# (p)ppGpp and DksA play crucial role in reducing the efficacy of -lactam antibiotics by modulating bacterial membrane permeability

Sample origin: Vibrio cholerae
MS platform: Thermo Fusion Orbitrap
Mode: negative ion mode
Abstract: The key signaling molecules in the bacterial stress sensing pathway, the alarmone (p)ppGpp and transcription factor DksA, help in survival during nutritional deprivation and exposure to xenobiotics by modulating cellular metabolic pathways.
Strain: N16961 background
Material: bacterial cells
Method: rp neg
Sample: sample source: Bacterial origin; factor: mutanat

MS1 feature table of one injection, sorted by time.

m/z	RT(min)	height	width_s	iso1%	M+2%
343.8673	2.00	3.7e3	14	-	-
309.8797	2.00	3.7e3	16	-	-
393.8499	2.00	3.5e3	32	-	-
387.1146	2.00	2.8e3	14	-	-
132.8677	2.03	2.9e4	39	-	-
137.0355	2.03	2.5e4	12	-	-
335.8912	2.03	1.9e4	83	-	-
275.9188	2.03	1.0e4	165	-	-
388.8913	2.03	6.6e3	41	-	-
377.8440	2.03	5.8e3	83	-	-
556.8159	2.03	4.9e3	9	-	-
263.9556	2.03	4.5e3	27	-	-
292.8702	2.03	4.1e3	44	-	-
361.8724	2.03	4.0e3	23	-	-
304.8695	2.03	3.7e3	7	-	-
267.9994	2.06	1.8e4	9	-	-
314.0049	2.06	1.4e4	9	-	-
215.1038	2.06	1.3e4	16	-	-
335.9869	2.06	6.9e3	7	-	-
163.9287	2.06	5.3e3	71	-	-
243.9562	2.06	3.8e3	9	-	-
170.9442	2.06	3.6e3	27	-	-
327.9205	2.06	3.3e3	21	-	-
326.8467	2.06	3.2e3	19	-	-
216.8696	2.06	2.6e3	9	-	-
91.0142	2.09	1.4e4	11	-	-
90.9956	2.09	1.1e4	9	-	-
98.0245	2.09	8.3e3	113	-	-
398.0486	2.09	8.1e3	12	-	-
238.9317	2.09	6.4e3	23	-	-
135.0308	2.09	6.2e3	12	-	-
421.8837	2.09	5.4e3	39	-	-
334.8804	2.09	4.4e3	23	-	-
357.8730	2.09	4.4e3	19	-	-
228.0068	2.09	4.4e3	7	-	-
165.8439	2.09	4.1e3	39	-	-
153.8998	2.09	4.0e3	30	-	-
144.0665	2.12	1.2e4	448	-	-
170.8332	2.12	8.8e3	35	-	-
488.8290	2.12	7.8e3	39	-	-
159.8867	2.12	4.1e3	21	-	-
330.8994	2.12	3.9e3	19	-	-
257.9548	2.12	3.4e3	23	-	-
179.0349	2.12	2.7e3	16	-	-
197.8522	2.15	5.0e3	32	-	-
144.9432	2.15	4.3e3	111	-	-
186.9339	2.15	3.7e3	23	-	-
168.8870	2.15	3.5e3	27	-	-
215.8803	2.15	3.1e3	12	-	-
174.9779	2.18	3.2e4	9	-	-
311.9244	2.18	2.4e4	9	-	-
216.9442	2.18	2.4e4	9	-	-
232.9884	2.18	2.2e4	9	-	-
233.9469	2.18	2.2e4	11	-	-
281.8550	2.18	2.2e4	12	-	-
287.9576	2.18	2.1e4	7	-	-
329.9294	2.18	1.8e4	9	-	-
200.9718	2.18	1.8e4	9	-	-
279.0100	2.18	1.7e4	7	-	-
204.9935	2.18	1.6e4	9	-	-
257.9475	2.18	1.4e4	7	-	-
204.0336	2.18	1.2e4	14	-	-
301.8955	2.18	1.1e4	9	-	-
256.9372	2.18	9.5e3	7	-	-
379.9118	2.18	9.1e3	7	-	-
268.9593	2.18	9.1e3	9	-	-
206.9153	2.18	9.0e3	7	-	-
196.9599	2.18	8.5e3	9	-	-
259.9466	2.18	7.9e3	7	-	-
236.9687	2.18	6.6e3	7	-	-
286.9322	2.18	6.3e3	7	-	-
423.9326	2.18	5.7e3	7	-	-
264.9474	2.18	5.2e3	9	-	-
233.9345	2.18	4.6e3	11	-	-
212.8847	2.18	4.2e3	53	-	-
193.8156	2.18	4.1e3	9	-	-
244.9856	2.18	3.5e3	32	-	-
161.8939	2.18	3.1e3	16	-	-
158.0457	2.18	2.5e3	35	-	-
243.8813	2.21	3.2e4	7	-	-
147.0298	2.21	2.1e4	14	-	-
251.9131	2.21	2.1e4	9	-	-
223.9789	2.21	1.6e4	9	-	-
274.9764	2.21	1.5e4	11	-	-
315.8335	2.21	1.4e4	94	-	-
278.9321	2.21	1.1e4	9	-	-
282.8412	2.21	1.1e4	18	-	-
176.9749	2.21	1.1e4	7	-	-
282.9710	2.21	1.0e4	7	-	-
397.9168	2.21	9.3e3	9	-	-
184.9942	2.21	8.7e3	7	-	-
291.9666	2.21	7.5e3	7	-	-
284.8383	2.21	7.5e3	23	-	-
284.9318	2.21	7.1e3	9	-	-
378.8695	2.21	6.6e3	7	-	-
215.0174	2.21	5.1e3	7	-	-
325.9348	2.21	4.0e3	7	-	-
151.0260	2.24	2.2e4	12	-	-
144.0301	2.24	1.3e4	12	-	-
325.0892	2.24	1.2e4	11	-	-
554.1234	2.24	1.1e4	11	-	-
262.0934	2.24	5.3e3	9	-	-
218.8761	2.24	5.3e3	41	-	-
149.0243	2.24	4.3e3	76	-	-
130.9440	2.24	4.2e3	11	-	-
118.9323	2.24	3.6e3	39	-	-
160.8438	2.24	3.5e3	57	-	-
196.8527	2.24	2.9e3	16	-	-
308.0989	2.26	2.0e4	12	-	-
389.0792	2.26	9.1e3	16	-	-
100.0038	2.26	5.7e3	92	-	-
329.8387	2.26	5.3e3	23	-	-
159.8785	2.26	5.0e3	23	-	-
617.2243	2.26	3.2e3	51	-	-
303.9137	2.29	3.5e4	172	-	-
342.0962	2.29	1.4e4	12	-	-
134.8660	2.29	1.4e4	37	-	-
198.9364	2.29	1.3e4	96	-	-
295.9055	2.29	5.6e3	92	-	-
342.8251	2.29	4.2e3	18	-	-
320.8864	2.29	3.8e3	27	-	-
278.8535	2.29	3.7e3	14	-	-
323.0288	2.29	3.1e3	11	-	-
134.0471	2.32	3.1e4	67	-	-
179.9362	2.32	2.4e4	177	-	-
324.8809	2.32	7.1e3	14	-	-
443.8655	2.32	7.0e3	14	-	-
171.1026	2.32	4.6e3	12	-	-
369.8441	2.32	4.0e3	25	-	-
411.8811	2.32	3.9e3	7	-	-
174.8871	2.32	3.6e3	16	-	-
215.8867	2.32	3.1e3	9	-	-
218.0671	2.35	7.6e3	11	-	-
396.8913	2.35	4.7e3	51	-	-
536.8231	2.35	4.2e3	21	-	-
343.8675	2.35	3.8e3	9	-	-
184.8897	2.35	3.4e3	12	-	-
309.8703	2.35	3.3e3	9	-	-
361.8723	2.35	3.1e3	7	-	-
316.0417	2.38	1.9e4	11	-	-
237.9304	2.38	1.0e4	115	-	-
238.0253	2.38	8.3e3	9	-	-
346.0560	2.38	7.3e3	23	-	-
392.9768	2.38	6.4e3	9	-	-
283.9134	2.38	5.4e3	111	-	-
199.8869	2.38	3.2e3	7	-	-
324.9892	2.41	1.4e4	11	-	-
88.9879	2.41	1.1e4	88	-	-
370.9947	2.41	6.7e3	9	-	-
325.9971	2.41	5.1e3	9	-	-
327.9974	2.41	4.4e3	7	-	-
420.9771	2.41	4.1e3	9	-	-
232.9148	2.41	4.0e3	23	-	-
263.8558	2.41	3.9e3	9	-	-
124.8944	2.41	3.5e3	32	-	-
342.9873	2.44	1.9e4	14	-	-
290.0651	2.44	1.6e4	11	-	-
344.9875	2.44	8.0e3	11	-	-
385.9897	2.44	7.8e3	12	-	-
424.1366	2.44	6.3e3	7	-	-
371.9213	2.44	6.0e3	11	-	-
371.0056	2.44	4.3e3	11	-	-
332.9585	2.44	4.1e3	11	-	-
467.9256	2.44	3.8e3	12	-	-
455.9724	2.47	3.0e4	14	18	-
377.9561	2.47	3.0e4	12	-	-
360.9983	2.47	2.5e4	12	-	-
200.0564	2.47	2.3e4	12	-	-
319.0784	2.47	2.1e4	12	-	-
244.0595	2.47	2.0e4	14	-	-
437.9674	2.47	1.8e4	14	-	-
307.0554	2.47	1.5e4	12	-	-
301.0211	2.47	1.5e4	14	-	-
328.0401	2.47	1.3e4	14	-	-
327.0237	2.47	1.2e4	12	-	-
540.0436	2.47	1.1e4	9	-	-
396.0274	2.47	1.1e4	14	-	-
487.1319	2.47	9.3e3	9	-	-
357.0429	2.47	9.2e3	11	-	-
379.9531	2.47	9.2e3	14	-	-
140.0352	2.47	7.2e3	19	-	-
390.9931	2.47	7.1e3	12	-	-
427.0189	2.47	4.5e3	11	-	-
280.0362	2.47	3.5e3	7	-	-
392.9881	2.47	2.7e3	9	-	-
341.0393	2.50	2.2e4	12	-	-
275.0101	2.50	2.0e4	9	-	-
110.0246	2.50	1.6e4	12	-	-
341.0300	2.50	1.5e4	14	-	-
369.0085	2.50	1.4e4	12	-	-
333.0319	2.50	1.4e4	14	-	-
383.9904	2.50	1.3e4	12	-	-
333.0941	2.50	1.0e4	12	-	-
445.9437	2.50	8.7e3	14	-	-
473.0741	2.50	8.1e3	7	-	-
472.9624	2.50	7.5e3	16	-	-
152.0352	2.50	7.0e3	19	-	-
608.0310	2.50	6.6e3	9	-	-
410.9745	2.50	6.5e3	12	-	-
545.9418	2.50	5.4e3	11	-	-
